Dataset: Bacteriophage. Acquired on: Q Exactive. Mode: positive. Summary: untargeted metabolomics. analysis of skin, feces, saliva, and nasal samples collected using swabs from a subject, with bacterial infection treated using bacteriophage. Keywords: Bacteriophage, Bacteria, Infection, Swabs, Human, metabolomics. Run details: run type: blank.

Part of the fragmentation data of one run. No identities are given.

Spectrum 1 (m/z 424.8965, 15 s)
(90.9768,100)
(195.0502,3)
(220.9352,77)
(288.9225,42)
(326.0369,3)
(371.7208,3)

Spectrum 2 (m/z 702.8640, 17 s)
(90.9768,42)
(158.9644,52)
(226.9517,100)
(294.9394,4)
(362.9262,19)

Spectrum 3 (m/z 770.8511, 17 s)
(60.9434,5)
(90.9768,48)
(99.9274,6)
(99.9821,6)
(101.0434,6)
(104.8650,5)
(158.9641,51)
(226.9519,100)
(362.9251,16)
(375.8903,8)
(412.4195,7)
(427.7092,6)

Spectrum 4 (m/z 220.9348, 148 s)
(60.0469,5)
(66.0173,5)
(70.1047,5)
(90.9768,100)
(174.9851,26)
(198.0012,22)

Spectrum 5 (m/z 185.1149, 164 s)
(53.9399,3)
(56.8992,3)
(81.9998,3)
(84.9599,100)
(95.0160,5)
(102.9703,20)
(120.9810,6)
(125.9866,5)
(134.0120,5)
(143.9970,16)
(146.1142,4)
(153.0549,12)
(162.0079,24)
(164.1859,3)
(180.0176,5)
(185.1149,72)

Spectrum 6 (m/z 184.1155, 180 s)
(56.8987,7)
(61.0109,18)
(62.9900,5)
(75.0037,7)
(77.0057,18)
(79.0213,38)
(81.0701,46)
(84.9599,41)
(90.0890,7)
(93.0369,32)
(95.0161,93)
(102.9707,10)
(141.8148,7)
(161.0997,100)
(162.0080,10)
(184.1142,12)

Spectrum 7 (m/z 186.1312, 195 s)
(50.9242,3)
(61.0111,17)
(62.9902,5)
(75.0265,14)
(77.0055,8)
(79.0214,44)
(81.0006,4)
(84.9600,22)
(88.0761,3)
(93.0368,43)
(95.0159,28)
(96.9952,5)
(102.0371,3)
(102.9706,3)
(107.0527,13)
(121.0677,5)
(125.8896,3)
(135.0083,6)
(145.1049,14)
(154.0583,3)
(156.1793,4)
(163.0027,8)
(163.1153,100)
(163.8927,3)
(181.1258,9)
(186.1308,8)

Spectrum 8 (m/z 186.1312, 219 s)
(61.0109,23)
(62.9903,6)
(71.0858,2)
(74.0969,4)
(75.0264,13)
(77.0056,6)
(79.0213,44)
(81.0005,7)
(83.0859,3)
(84.9600,8)
(93.0368,45)
(95.0161,26)
(96.9953,4)
(102.9702,2)
(107.0525,11)
(116.9976,2)
(121.0680,4)
(127.0940,2)
(135.0086,2)
(145.1045,18)
(163.0033,3)
(163.1151,100)
(181.1258,5)
(186.1306,6)

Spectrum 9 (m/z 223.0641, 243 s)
(73.0473,2)
(84.9594,2)
(91.0577,9)
(176.9807,11)
(179.0859,3)
(181.1016,7)
(192.9805,2)
(199.9967,17)
(207.0315,9)
(208.0885,4)
(209.0127,7)
(223.0641,100)

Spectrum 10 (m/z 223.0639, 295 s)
(91.0575,7)
(176.9808,15)
(199.9971,15)
(207.0319,9)
(209.0116,5)
(223.0639,100)

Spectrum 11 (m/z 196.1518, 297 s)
(61.0110,5)
(62.9901,5)
(72.9374,11)
(73.0471,6)
(79.0212,8)
(81.0005,4)
(81.0703,14)
(87.0624,2)
(89.0418,2)
(90.9478,3)
(91.0575,100)
(93.0368,8)
(95.0161,5)
(105.0732,16)
(107.0525,17)
(113.9638,80)
(114.0735,3)
(117.0731,3)
(131.9743,56)
(145.1046,5)
(154.9902,5)
(172.9513,2)
(173.1358,53)
(196.1521,5)

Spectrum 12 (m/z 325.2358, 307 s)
(84.3693,5)
(93.5836,6)
(95.0161,12)
(104.8138,5)
(105.2530,5)
(110.1752,7)
(127.7479,6)
(140.7654,4)
(147.7792,6)
(158.6983,5)
(187.7040,6)
(325.2339,100)

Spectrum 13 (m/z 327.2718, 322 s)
(57.0703,4)
(71.9876,3)
(77.0057,13)
(88.8765,3)
(95.0160,100)
(113.0267,9)
(115.9341,4)
(118.0316,7)
(169.8031,4)
(291.1018,4)
(327.2723,23)

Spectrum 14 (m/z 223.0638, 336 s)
(131.1479,9)
(199.9970,12)
(207.0329,10)
(223.0641,100)

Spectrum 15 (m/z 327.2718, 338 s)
(57.0705,2)
(71.0861,3)
(77.0056,17)
(83.0857,3)
(89.0593,3)
(95.0160,100)
(95.8887,2)
(97.1015,4)
(113.0262,5)
(118.0321,4)
(187.0141,2)
(240.9108,3)
(255.9311,2)
(272.2836,2)
(309.2599,3)
(327.2711,26)

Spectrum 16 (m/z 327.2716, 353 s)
(57.0705,2)
(69.0703,3)
(71.0608,3)
(77.0056,13)
(81.0701,4)
(83.0859,2)
(89.0712,2)
(95.0160,100)
(95.0856,3)
(97.1014,3)
(109.0314,3)
(113.0266,6)
(117.0370,3)
(118.0318,6)
(309.2596,3)
(310.3100,9)
(327.2716,40)

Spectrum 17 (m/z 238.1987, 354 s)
(59.0316,6)
(61.0109,4)
(71.0860,6)
(73.0471,20)
(75.0264,6)
(77.0420,12)
(79.0212,7)
(91.0575,71)
(93.0369,13)
(105.0733,8)
(115.0939,19)
(133.1044,100)
(151.1149,10)
(156.1207,7)
(159.1198,4)
(170.7921,3)
(214.0408,3)
(215.1836,19)

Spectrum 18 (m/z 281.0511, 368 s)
(57.0705,24)
(73.0473,35)
(81.0702,54)
(82.9450,50)
(91.0578,32)
(99.9582,26)
(120.0366,29)
(128.8428,26)
(224.0773,25)
(252.7238,30)
(266.9996,100)
(281.0521,77)

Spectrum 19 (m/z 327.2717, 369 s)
(67.0545,3)
(77.0057,12)
(89.0599,4)
(95.0161,100)
(95.0855,4)
(113.0265,6)
(117.0366,5)
(118.0317,5)
(133.0866,3)
(145.0681,5)
(246.7706,3)
(327.2713,41)

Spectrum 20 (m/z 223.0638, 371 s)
(52.3177,14)
(93.9838,20)
(130.4180,18)
(131.7772,17)
(140.2768,17)
(177.3923,16)
(194.5161,19)
(219.3716,18)
(223.0638,100)

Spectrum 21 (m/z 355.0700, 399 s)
(57.0704,3)
(61.0109,8)
(62.9903,4)
(71.0859,5)
(73.0472,30)
(75.0264,7)
(77.0056,5)
(79.0213,14)
(81.0005,3)
(91.0575,100)
(93.0368,18)
(95.0160,22)
(96.9955,2)
(114.0734,5)
(117.0731,10)
(121.0682,2)
(131.0889,12)
(132.0899,2)
(135.0838,3)
(147.0840,2)
(268.9786,9)
(285.0100,52)
(303.0203,9)
(313.2920,4)
(314.2963,4)
(331.3027,6)
(332.3058,5)
(355.0704,47)

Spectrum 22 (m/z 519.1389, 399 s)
(73.0471,10)
(75.0263,3)
(84.9775,2)
(91.0574,29)
(110.0939,2)
(140.1042,2)
(148.9767,2)
(149.0452,18)
(167.0556,49)
(223.0638,3)
(225.0433,4)
(239.0958,10)
(281.0504,11)
(283.0299,10)
(299.0621,100)
(331.7325,2)
(344.9769,17)
(359.0310,8)
(415.0369,9)
(460.0131,2)

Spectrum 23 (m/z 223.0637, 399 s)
(64.9781,4)
(91.0579,5)
(95.0860,5)
(129.0034,5)
(155.9741,6)
(207.0311,9)
(209.0090,7)
(223.0642,100)

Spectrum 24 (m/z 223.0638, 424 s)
(73.0472,4)
(81.0960,3)
(91.0575,6)
(107.0853,3)
(113.1522,3)
(130.1619,3)
(155.9749,3)
(176.9853,3)
(192.9798,3)
(200.9541,4)
(200.9735,3)
(205.8939,3)
(207.0332,10)
(209.0119,9)
(223.0642,100)

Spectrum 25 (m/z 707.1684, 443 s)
(67.0141,6)
(73.0471,7)
(91.0572,15)
(93.0544,8)
(200.0238,6)
(238.2586,7)
(291.8978,6)
(347.8328,7)
(357.0686,10)
(359.0690,11)
(474.2781,7)
(542.1140,8)
(553.7943,7)
(707.1713,100)

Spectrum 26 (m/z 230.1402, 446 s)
(148.0870,23)
(189.1138,6)
(230.1412,100)

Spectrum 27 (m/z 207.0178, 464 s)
(115.9643,100)
(116.9719,6)
(124.0870,4)
(133.9748,43)
(148.0870,5)
(156.9908,8)
(165.1138,13)
(165.9909,5)
(166.0978,3)
(184.0017,16)

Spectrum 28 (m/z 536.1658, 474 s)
(73.0472,9)
(91.0575,18)
(142.8312,2)
(149.0452,10)
(167.0556,38)
(181.7962,2)
(210.7548,2)
(221.0832,3)
(223.0651,3)
(225.0441,4)
(227.0204,3)
(239.0950,11)
(281.0517,10)
(283.0305,4)
(299.0623,100)
(316.0330,2)
(344.9753,12)
(359.0290,8)
(379.1840,3)
(391.7219,3)
(415.0374,8)

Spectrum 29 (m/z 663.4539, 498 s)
(57.0705,22)
(251.0473,2)
(327.0786,24)
(383.1412,45)
(439.2037,63)
(495.2664,100)
(551.3291,45)
(607.3917,24)
(663.4498,4)
